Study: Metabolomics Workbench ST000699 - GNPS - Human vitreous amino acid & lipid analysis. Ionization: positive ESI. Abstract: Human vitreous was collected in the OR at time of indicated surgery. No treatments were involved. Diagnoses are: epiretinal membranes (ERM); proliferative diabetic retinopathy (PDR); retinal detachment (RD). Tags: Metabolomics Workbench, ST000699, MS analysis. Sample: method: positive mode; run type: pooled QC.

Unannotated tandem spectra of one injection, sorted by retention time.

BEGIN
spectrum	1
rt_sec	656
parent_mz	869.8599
#mass;Rel. Int.
579.5322;146
580.5383;548
581.5406;1000
582.5439;799
END

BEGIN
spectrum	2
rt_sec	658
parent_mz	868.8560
#mass;Rel. Int.
579.5333;283
580.5376;923
581.5408;1000
END

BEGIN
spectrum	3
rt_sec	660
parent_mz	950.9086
#mass;Rel. Int.
88.1124;44
102.1286;239
950.9042;1000
END

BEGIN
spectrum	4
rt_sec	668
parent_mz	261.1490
#mass;Rel. Int.
98.9756;1000
99.9796;410
100.9719;56
139.9984;109
141.0052;241
141.0410;88
158.9944;558
159.0372;401
159.9954;169
160.0319;297
180.9718;74
183.9792;100
201.0677;327
END

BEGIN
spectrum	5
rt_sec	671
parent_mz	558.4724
#mass;Rel. Int.
71.0872;27
88.1145;483
327.2473;232
355.2893;377
369.3016;31
383.3049;31
397.3371;192
541.3964;112
558.4778;1000
END

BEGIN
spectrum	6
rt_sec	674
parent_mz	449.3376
#mass;Rel. Int.
59.0632;1000
449.3365;937
END

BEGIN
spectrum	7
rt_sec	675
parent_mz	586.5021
#mass;Rel. Int.
88.1123;641
327.2561;28
425.3583;69
526.1658;26
551.5194;72
569.4352;137
586.5007;1000
END

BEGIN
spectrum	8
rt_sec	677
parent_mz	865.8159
#mass;Rel. Int.
563.5530;146
564.5372;137
564.5554;50
565.5577;278
566.5595;724
577.5233;68
578.5175;110
578.5372;62
580.5331;57
591.5739;486
592.5752;1000
605.5468;78
606.5471;60
805.5588;70
805.6046;74
805.6356;64
848.8220;210
END

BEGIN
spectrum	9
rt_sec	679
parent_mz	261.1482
#mass;Rel. Int.
88.1099;150
98.9767;1000
99.9788;506
140.9955;570
142.0339;64
158.0089;268
158.9962;437
159.0301;303
160.0354;371
177.0078;213
END

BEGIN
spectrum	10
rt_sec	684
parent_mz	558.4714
#mass;Rel. Int.
59.0623;51
88.1130;799
102.1300;32
155.1429;36
341.2367;33
355.2732;50
355.2898;155
369.2523;65
369.2876;103
369.3040;43
369.3572;41
383.3132;108
397.3104;46
541.4047;50
558.4686;1000
END

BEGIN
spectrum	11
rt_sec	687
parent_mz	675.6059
#mass;Rel. Int.
307.2606;21
360.3533;28
490.2372;6
528.3040;10
562.0777;6
615.1942;20
616.1803;14
617.1573;25
640.6282;119
658.4684;19
673.4278;9
675.6014;1000
END

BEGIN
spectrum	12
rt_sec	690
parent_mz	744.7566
#mass;Rel. Int.
447.4883;375
464.5114;93
517.4899;64
557.5966;50
603.5322;43
666.3945;48
727.7274;947
744.7571;1000
END

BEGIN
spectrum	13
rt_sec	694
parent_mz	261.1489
#mass;Rel. Int.
97.9942;75
98.9759;1000
99.9791;316
113.0581;52
117.9900;63
124.0251;54
139.9998;213
140.9662;69
141.0027;124
141.0108;87
142.0334;125
157.0294;76
158.0124;73
158.9957;381
159.0327;123
159.9744;148
160.0024;188
160.0385;172
177.0078;123
178.0097;65
200.0205;69
200.0534;96
200.9927;55
201.0250;204
201.0477;79
201.0650;211
226.1936;59
244.1876;61
END

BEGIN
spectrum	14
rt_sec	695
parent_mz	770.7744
#mass;Rel. Int.
169.1969;55
184.0714;41
296.2557;45
447.4919;55
464.5269;45
475.5251;269
492.5560;93
648.7446;40
692.8048;52
705.4893;56
712.5319;56
726.8303;42
735.5065;114
753.4982;72
753.7444;1000
770.7706;738
END

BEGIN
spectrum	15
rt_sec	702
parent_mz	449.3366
#mass;Rel. Int.
59.0631;689
367.2349;50
388.9456;190
389.0277;69
449.3357;1000
END

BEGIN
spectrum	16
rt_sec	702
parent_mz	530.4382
#mass;Rel. Int.
57.0709;112
88.1138;204
127.1086;167
141.0945;44
169.1314;72
327.2513;218
341.2337;609
341.2628;376
355.2873;1000
369.2485;107
369.2661;557
369.2924;473
383.3199;73
397.2970;74
470.2251;120
513.3326;84
530.4338;860
END

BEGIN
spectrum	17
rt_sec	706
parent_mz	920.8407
#mass;Rel. Int.
369.3521;87
619.6022;34
621.6168;53
623.5756;839
647.5754;214
647.6335;217
920.8423;1000
END

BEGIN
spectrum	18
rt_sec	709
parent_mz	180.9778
#mass;Rel. Int.
56.9654;99
63.9321;98
78.9505;84
81.9532;41
97.9616;79
98.8979;80
98.9758;1000
102.9749;105
105.9530;47
116.9831;87
119.9748;50
121.9656;231
122.9829;308
139.9226;41
139.9678;302
139.9988;169
140.9897;58
150.9839;151
163.9663;176
180.9799;270
END

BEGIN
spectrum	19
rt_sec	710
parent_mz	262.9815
#mass;Rel. Int.
82.9999;111
98.9734;35
101.0084;107
101.9481;46
104.9926;610
143.0181;113
143.0536;122
161.0675;40
162.0046;92
180.9772;91
203.0343;28
203.0746;44
203.1127;37
204.9741;28
262.9811;1000
END

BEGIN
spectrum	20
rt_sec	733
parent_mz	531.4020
#mass;Rel. Int.
85.1018;9
88.1116;37
102.1266;9
105.0016;29
127.1135;13
155.1465;10
273.1895;14
327.2526;218
328.2582;63
341.2253;27
341.2677;18
342.2378;52
342.2714;57
345.2114;86
355.2826;63
356.2888;114
367.2503;18
369.2680;43
369.3040;15
370.2659;98
370.3055;72
449.3587;29
471.1913;23
471.2708;42
487.0423;17
496.2928;17
531.4047;1000
END

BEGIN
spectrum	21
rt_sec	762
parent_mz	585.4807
#mass;Rel. Int.
59.0635;190
413.2639;71
417.1866;19
508.3231;21
508.3339;111
525.0911;11
585.4796;1000
END

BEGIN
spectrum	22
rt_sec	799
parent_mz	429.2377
#mass;Rel. Int.
88.1136;49
89.1171;19
102.1280;26
103.1286;9
104.9913;12
128.9520;7
165.0900;63
175.1144;8
221.0081;6
265.0029;9
283.9372;19
295.2004;20
309.0488;5
309.1779;5
342.9947;16
368.9719;100
369.0620;22
383.3273;113
429.2414;1000
END

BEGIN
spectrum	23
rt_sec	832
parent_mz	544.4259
#mass;Rel. Int.
155.1427;61
327.2533;85
355.2844;1000
383.3154;666
END

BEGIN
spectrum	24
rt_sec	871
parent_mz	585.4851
#mass;Rel. Int.
59.0629;263
195.1503;14
195.1818;14
413.2611;13
413.2776;13
508.3339;15
525.1672;89
526.3452;30
541.2548;23
585.4786;1000
END

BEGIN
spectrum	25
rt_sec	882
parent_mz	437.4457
#mass;Rel. Int.
88.1133;1000
102.1284;48
149.0237;87
256.9642;890
274.9741;203
316.9066;42
317.0176;43
350.3401;162
377.0347;81
377.2012;145
377.2473;261
420.3179;220
437.4462;481
END

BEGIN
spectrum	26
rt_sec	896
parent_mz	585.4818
#mass;Rel. Int.
59.0626;344
413.2703;36
508.3521;24
568.4561;34
585.4810;1000
END

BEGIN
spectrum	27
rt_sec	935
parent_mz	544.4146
#mass;Rel. Int.
155.1428;62
327.2525;83
355.2842;1000
383.3156;658
END

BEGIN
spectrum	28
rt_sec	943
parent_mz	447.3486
#mass;Rel. Int.
71.0871;50
85.1001;50
102.1271;115
149.0227;1000
167.0333;166
230.1806;60
256.9602;47
257.1741;111
257.2126;63
258.1751;56
258.2100;48
285.1690;83
286.1684;184
308.9951;78
327.0080;71
327.0445;71
328.2541;179
333.2971;207
342.9853;73
343.0238;73
345.0145;92
350.3220;185
365.1407;198
386.9980;107
387.0263;330
412.3488;762
429.0958;82
447.3492;751
END

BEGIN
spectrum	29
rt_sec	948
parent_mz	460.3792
#mass;Rel. Int.
127.1120;107
271.1909;542
299.1867;88
299.2219;1000
327.2540;518
355.2494;46
355.2839;396
END

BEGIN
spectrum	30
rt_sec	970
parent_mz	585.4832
#mass;Rel. Int.
59.0630;340
413.2632;43
508.3406;28
585.4846;1000
END

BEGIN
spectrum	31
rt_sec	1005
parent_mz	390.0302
#mass;Rel. Int.
88.1141;47
201.1484;294
229.1418;69
229.1800;241
264.0227;49
303.9726;150
329.8915;46
329.9615;64
346.0207;103
349.0558;90
355.0660;43
355.2845;1000
373.2927;49
END

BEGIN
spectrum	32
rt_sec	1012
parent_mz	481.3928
#mass;Rel. Int.
88.1132;784
89.1166;430
90.1184;50
198.9578;59
216.9515;41
256.9608;162
257.0013;212
262.9839;34
275.0137;271
298.9015;36
300.9971;66
316.9048;118
319.0090;99
338.9674;211
360.9367;106
373.9695;67
376.9833;54
379.0150;61
413.2624;325
420.9658;542
421.0305;100
421.0391;143
421.1130;43
446.3427;59
481.3965;1000
END

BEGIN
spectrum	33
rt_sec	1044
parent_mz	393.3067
#mass;Rel. Int.
71.0872;41
113.1328;41
149.0231;1000
150.0269;952
151.0286;588
167.0337;117
168.0374;119
169.0394;89
272.9400;74
280.1631;59
281.1652;100
END

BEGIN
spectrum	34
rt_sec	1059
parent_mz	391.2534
#mass;Rel. Int.
149.0236;1000
167.0339;127
279.1590;64
END

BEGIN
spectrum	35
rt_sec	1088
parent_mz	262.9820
#mass;Rel. Int.
82.9982;202
98.9759;59
101.0095;479
101.9713;25
102.9692;25
104.9929;539
119.0192;191
142.9259;53
143.0188;590
143.0552;183
161.0278;247
161.0416;94
161.0667;141
162.0068;132
180.9760;86
203.0389;105
203.0747;278
203.1098;102
220.9783;66
244.9742;46
262.9799;1000
END

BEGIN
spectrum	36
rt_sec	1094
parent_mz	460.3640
#mass;Rel. Int.
71.0513;54
127.1124;110
271.1915;494
299.1867;144
299.2221;1000
327.2508;551
330.9326;42
355.2843;428
460.3633;823
END

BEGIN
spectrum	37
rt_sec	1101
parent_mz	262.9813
#mass;Rel. Int.
82.9984;253
83.0099;48
98.9752;155
101.0092;620
101.9674;88
102.9710;118
104.9927;740
119.0181;141
143.0195;643
143.0565;269
143.0721;63
144.9273;51
161.0299;255
161.0685;289
161.9904;54
162.0021;118
180.9815;203
184.9864;115
203.0089;166
203.0449;189
203.0784;294
203.1172;64
204.9952;45
220.9737;79
222.0082;79
222.0197;126
226.9679;48
262.9818;1000
END

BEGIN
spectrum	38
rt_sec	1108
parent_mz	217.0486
#mass;Rel. Int.
54.9893;51
56.9673;73
71.9539;41
98.9762;1000
116.9864;68
133.9783;71
156.9665;44
157.0206;122
158.0132;786
175.9867;61
176.0227;94
217.0500;45
END
